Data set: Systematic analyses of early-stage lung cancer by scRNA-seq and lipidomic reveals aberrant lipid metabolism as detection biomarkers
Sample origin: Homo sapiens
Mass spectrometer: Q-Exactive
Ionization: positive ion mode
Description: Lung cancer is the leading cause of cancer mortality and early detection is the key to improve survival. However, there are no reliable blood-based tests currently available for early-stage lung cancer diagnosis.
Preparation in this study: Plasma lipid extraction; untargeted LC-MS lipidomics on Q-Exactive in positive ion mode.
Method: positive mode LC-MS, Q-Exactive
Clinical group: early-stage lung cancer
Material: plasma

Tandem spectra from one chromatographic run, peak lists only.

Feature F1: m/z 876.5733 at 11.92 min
86.0972;0.270, 91.9298;0.079, 125.0002;0.122, 146.9816;0.063, 184.0738;1.000, 185.0767;0.068, 655.5235;0.040, 656.5312;0.036, 838.5903;0.029, 839.5923;0.045

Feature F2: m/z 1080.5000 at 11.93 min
86.0973;0.253, 91.9288;0.088, 91.9351;0.026, 98.9849;0.026, 125.0005;0.143, 184.0738;1.000, 185.0775;0.055, 1080.5049;0.223

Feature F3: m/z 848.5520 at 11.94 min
67.0549;0.035, 71.0738;0.081, 71.0864;0.040, 73.0290;0.028, 81.0709;0.047, 83.0862;0.043, 86.0972;0.573, 91.9329;0.156, 95.0861;0.045, 109.1021;0.042, 125.0002;0.102, 146.9820;0.493, 184.0739;1.000, 185.0774;0.031, 629.5112;0.404, 630.5158;0.120, 789.4734;0.159, 848.5561;0.430

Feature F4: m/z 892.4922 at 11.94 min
71.0737;0.020, 86.0972;0.231, 91.9293;0.026, 125.0003;0.140, 184.0738;1.000, 185.0775;0.069, 892.5049;0.085

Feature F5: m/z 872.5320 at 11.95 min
86.0972;0.217, 91.9303;0.072, 125.0002;0.117, 146.9820;0.071, 184.0738;1.000, 804.5475;0.047, 872.5335;0.087

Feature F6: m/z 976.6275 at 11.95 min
86.0972;0.210, 104.1077;0.021, 125.0002;0.108, 184.0738;1.000, 185.0767;0.033, 918.5771;0.269, 919.5811;0.117

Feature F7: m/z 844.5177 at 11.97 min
60.0817;0.049, 71.0738;0.048, 86.0972;0.443, 91.9299;0.049, 125.0003;0.119, 162.9558;0.115, 184.0738;1.000, 185.0776;0.077, 186.0789;0.021, 785.4437;0.118, 786.4593;0.025

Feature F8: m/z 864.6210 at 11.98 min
60.0817;0.031, 86.0972;0.165, 125.0002;0.089, 184.0737;1.000, 185.0777;0.031, 806.5703;0.168, 807.5743;0.058

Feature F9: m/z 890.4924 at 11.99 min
71.0737;0.021, 86.0972;0.234, 125.0003;0.110, 184.0737;1.000, 185.0776;0.057

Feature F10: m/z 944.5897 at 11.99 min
71.0737;0.022, 86.0972;0.224, 91.9319;0.051, 125.0001;0.109, 146.9820;0.033, 184.0737;1.000, 185.0771;0.037, 686.5392;0.036, 840.6077;0.024, 876.5820;0.035, 908.6163;0.060, 909.6145;0.021, 944.5815;0.110

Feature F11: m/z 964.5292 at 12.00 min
71.0739;0.035, 86.0972;0.352, 91.0552;0.027, 91.9329;0.157, 95.0863;0.023, 125.0004;0.086, 146.9823;0.181, 184.0739;1.000, 185.0769;0.037, 369.0704;0.021, 511.5214;0.024, 645.4852;0.221, 646.4894;0.022, 769.4760;0.026, 828.5522;0.401, 829.5627;0.133, 964.5309;0.131

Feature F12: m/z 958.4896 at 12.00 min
86.0971;0.219, 125.0002;0.107, 184.0737;1.000, 185.0769;0.059, 645.4799;0.024, 900.4396;0.152, 901.4413;0.058, 958.4973;0.076

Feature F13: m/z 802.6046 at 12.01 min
60.0817;0.031, 86.0972;0.170, 91.9316;0.022, 125.0003;0.075, 184.0738;1.000, 185.0775;0.032, 744.5563;0.134, 745.5577;0.037

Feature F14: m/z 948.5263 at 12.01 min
86.0972;0.204, 125.0003;0.123, 184.0737;1.000, 185.0772;0.060, 912.5437;0.024, 948.5204;0.057

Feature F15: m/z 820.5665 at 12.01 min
60.0817;0.048, 86.0972;0.268, 91.9316;0.059, 125.0002;0.109, 184.0738;1.000, 185.0778;0.022, 198.0890;0.077, 820.5660;0.133

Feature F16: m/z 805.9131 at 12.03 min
60.0817;0.036, 86.0972;0.175, 125.0003;0.097, 184.0738;1.000

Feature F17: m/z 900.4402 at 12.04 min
86.0972;0.202, 125.0003;0.112, 184.0738;1.000, 185.0774;0.052, 900.4421;0.076

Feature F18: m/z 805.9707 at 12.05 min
60.0817;0.038, 86.0972;0.178, 125.0003;0.097, 184.0738;1.000

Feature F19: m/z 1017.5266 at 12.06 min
71.0737;0.023, 86.0972;0.222, 98.9848;0.033, 125.0003;0.133, 184.0738;1.000, 185.0773;0.087, 980.5238;0.028, 1017.5114;0.096

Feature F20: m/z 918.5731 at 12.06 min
86.0972;0.184, 125.0003;0.113, 184.0737;1.000, 185.0774;0.032, 918.5772;0.145

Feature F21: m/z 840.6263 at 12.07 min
60.0817;0.034, 86.0972;0.156, 125.0002;0.083, 184.0738;1.000, 185.0773;0.036, 782.5705;0.114, 783.5739;0.042

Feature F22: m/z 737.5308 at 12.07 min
59.0612;0.032, 60.0816;0.038, 86.0971;0.132, 91.9328;0.041, 102.1283;0.021, 104.1077;0.038, 124.9999;0.071, 184.0737;1.000, 185.0768;0.028, 280.2633;0.026, 554.4704;0.114, 555.4731;0.034, 737.5377;0.093

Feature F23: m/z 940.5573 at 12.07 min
71.0737;0.117, 86.0971;0.702, 91.9291;0.187, 91.9352;0.053, 125.0005;0.068, 132.9057;0.055, 146.9822;0.331, 184.0737;0.850, 185.0764;0.052, 450.7864;0.033, 671.5233;0.188, 685.5370;1.000, 686.5424;0.308, 740.9312;0.037, 809.5328;0.041, 881.4780;0.277, 882.4728;0.061, 940.5590;0.855

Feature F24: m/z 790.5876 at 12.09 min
60.0817;0.037, 86.0972;0.172, 125.0003;0.101, 184.0738;1.000, 185.0771;0.043, 758.5665;0.048

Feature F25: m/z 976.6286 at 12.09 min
86.0972;0.188, 91.9308;0.026, 125.0002;0.104, 184.0737;1.000, 185.0773;0.033, 918.5764;0.249, 919.5805;0.113

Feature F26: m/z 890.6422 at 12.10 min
86.0972;0.213, 125.0002;0.112, 184.0737;1.000, 185.0776;0.046, 832.5932;0.074, 833.5974;0.030

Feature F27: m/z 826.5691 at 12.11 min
60.0816;0.038, 86.0971;0.190, 125.0002;0.097, 184.0736;1.000, 185.0773;0.031, 826.5731;0.112

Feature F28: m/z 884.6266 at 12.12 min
86.0972;0.167, 125.0003;0.082, 184.0737;1.000, 185.0771;0.033, 826.5739;0.157, 827.5764;0.055

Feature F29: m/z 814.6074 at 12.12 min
60.0816;0.025, 86.0972;0.151, 125.0002;0.077, 184.0737;1.000, 185.0774;0.032, 756.5549;0.146, 757.5572;0.041

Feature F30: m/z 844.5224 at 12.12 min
60.0817;0.039, 86.0972;0.304, 91.9294;0.062, 125.0004;0.117, 162.9557;0.058, 184.0738;1.000, 185.0771;0.049, 198.0887;0.033, 264.2687;0.279, 785.4436;0.053, 786.4575;0.033

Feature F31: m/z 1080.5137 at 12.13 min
86.0972;0.238, 98.9848;0.029, 125.0002;0.170, 184.0737;1.000, 185.0773;0.046, 259.1689;0.044, 1080.5009;0.258

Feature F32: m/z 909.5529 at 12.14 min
71.0863;0.022, 86.0972;0.197, 91.0548;0.030, 91.9340;0.023, 95.0861;0.030, 104.1073;0.020, 125.0002;0.109, 184.0737;1.000, 185.0772;0.040, 203.0528;0.030, 283.0193;0.330, 341.3047;0.026, 649.5194;0.057, 784.5856;0.031, 816.6216;0.031, 852.6066;0.041, 909.5452;0.153

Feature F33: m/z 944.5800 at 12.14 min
71.0737;0.027, 86.0972;0.196, 104.1076;0.022, 125.0002;0.107, 184.0737;1.000, 185.0772;0.044, 876.5785;0.023, 908.6118;0.055, 909.6117;0.026, 944.5844;0.070

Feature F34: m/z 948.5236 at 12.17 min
71.0738;0.023, 86.0972;0.200, 125.0002;0.117, 184.0738;1.000, 185.0775;0.057, 912.5532;0.021, 948.5251;0.058

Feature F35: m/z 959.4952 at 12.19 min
86.0972;0.193, 91.9329;0.050, 125.0003;0.126, 184.0739;1.000, 185.0776;0.057, 900.4413;0.048, 901.4419;0.060, 902.4339;0.063

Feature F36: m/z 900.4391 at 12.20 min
86.0972;0.196, 125.0003;0.126, 184.0738;1.000, 185.0774;0.060, 900.4407;0.083

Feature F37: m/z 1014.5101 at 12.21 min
71.0738;0.021, 86.0972;0.209, 98.9849;0.021, 125.0003;0.137, 184.0738;1.000, 185.0773;0.055, 978.5329;0.031, 1014.5168;0.127

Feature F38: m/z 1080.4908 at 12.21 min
86.0972;0.229, 91.9332;0.040, 98.9849;0.033, 125.0003;0.154, 184.0739;1.000, 185.0778;0.051, 1080.4995;0.241

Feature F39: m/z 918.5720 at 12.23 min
86.0972;0.197, 125.0003;0.115, 184.0739;1.000, 185.0774;0.039, 918.5778;0.149

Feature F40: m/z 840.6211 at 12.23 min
60.0818;0.036, 86.0973;0.151, 125.0003;0.086, 184.0739;1.000, 185.0775;0.027, 198.0896;0.032, 782.5705;0.119, 783.5749;0.045

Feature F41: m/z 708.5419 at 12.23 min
60.0817;0.045, 86.0972;0.200, 87.1005;0.043, 125.0002;0.104, 184.0737;1.000, 185.0773;0.238, 186.0782;0.138, 187.0817;0.032, 708.5456;0.045

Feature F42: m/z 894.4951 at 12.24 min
86.0972;0.192, 91.9295;0.029, 125.0003;0.104, 184.0738;1.000, 185.0772;0.065, 186.0780;0.029, 894.4978;0.080

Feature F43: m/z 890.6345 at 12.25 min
86.0972;0.184, 125.0003;0.102, 184.0738;1.000, 185.0775;0.040, 832.5884;0.128, 833.5920;0.040

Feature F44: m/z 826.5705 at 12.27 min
60.0817;0.037, 86.0972;0.176, 125.0003;0.099, 184.0739;1.000, 185.0778;0.023, 826.5742;0.122

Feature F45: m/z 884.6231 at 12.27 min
86.0973;0.156, 125.0004;0.086, 184.0739;1.000, 185.0777;0.031, 826.5739;0.168, 827.5768;0.055

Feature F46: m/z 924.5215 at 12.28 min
86.0972;0.204, 125.0003;0.128, 184.0738;1.000, 185.0774;0.065, 924.5258;0.125

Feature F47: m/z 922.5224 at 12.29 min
86.0972;0.195, 125.0003;0.115, 184.0737;1.000, 185.0772;0.041, 922.5283;0.128

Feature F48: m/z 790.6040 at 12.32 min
60.0817;0.035, 86.0972;0.157, 125.0002;0.086, 184.0738;1.000, 185.0772;0.029, 649.5197;0.052, 732.5554;0.154, 733.5592;0.051

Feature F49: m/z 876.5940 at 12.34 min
86.0972;0.182, 125.0003;0.107, 184.0738;1.000, 185.0776;0.036, 876.5859;0.062

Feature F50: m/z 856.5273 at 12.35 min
60.0817;0.035, 86.0972;0.184, 125.0002;0.109, 184.0737;1.000, 185.0773;0.058, 784.5861;0.041, 856.5391;0.027

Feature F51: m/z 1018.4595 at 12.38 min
71.0739;0.022, 86.0972;0.213, 91.9296;0.023, 98.9848;0.026, 125.0002;0.146, 184.0738;1.000, 185.0774;0.058

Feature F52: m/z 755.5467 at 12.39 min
60.0817;0.035, 86.0972;0.199, 104.1077;0.038, 125.0003;0.102, 146.9820;0.024, 184.0737;1.000, 185.0773;0.025, 737.5372;0.076, 755.5440;0.027

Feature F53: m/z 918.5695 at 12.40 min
86.0972;0.205, 125.0003;0.103, 184.0738;1.000, 185.0775;0.055, 860.5311;0.021, 918.5765;0.087

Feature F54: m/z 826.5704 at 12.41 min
60.0817;0.037, 86.0972;0.178, 125.0002;0.109, 184.0738;1.000, 185.0773;0.034, 826.5738;0.114

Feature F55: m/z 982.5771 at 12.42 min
86.0972;0.203, 91.9320;0.037, 125.0003;0.106, 184.0739;1.000, 185.0764;0.044, 923.5270;0.037, 924.5276;0.191, 925.5331;0.072

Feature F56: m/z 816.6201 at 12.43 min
60.0817;0.031, 86.0972;0.148, 125.0004;0.079, 184.0738;1.000, 185.0772;0.034, 758.5713;0.153, 759.5749;0.052

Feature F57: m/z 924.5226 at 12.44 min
86.0972;0.199, 125.0003;0.122, 184.0738;1.000, 185.0774;0.055, 924.5265;0.136

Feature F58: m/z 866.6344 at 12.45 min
60.0817;0.033, 86.0972;0.161, 125.0003;0.082, 184.0738;1.000, 185.0773;0.035, 808.5865;0.147, 809.5911;0.050

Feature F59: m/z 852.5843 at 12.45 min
60.0817;0.034, 86.0972;0.190, 125.0003;0.104, 184.0738;1.000, 185.0774;0.029, 852.5909;0.112

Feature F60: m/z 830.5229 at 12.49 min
60.0817;0.041, 86.0972;0.187, 125.0003;0.103, 184.0739;1.000, 185.0775;0.040, 830.5244;0.080
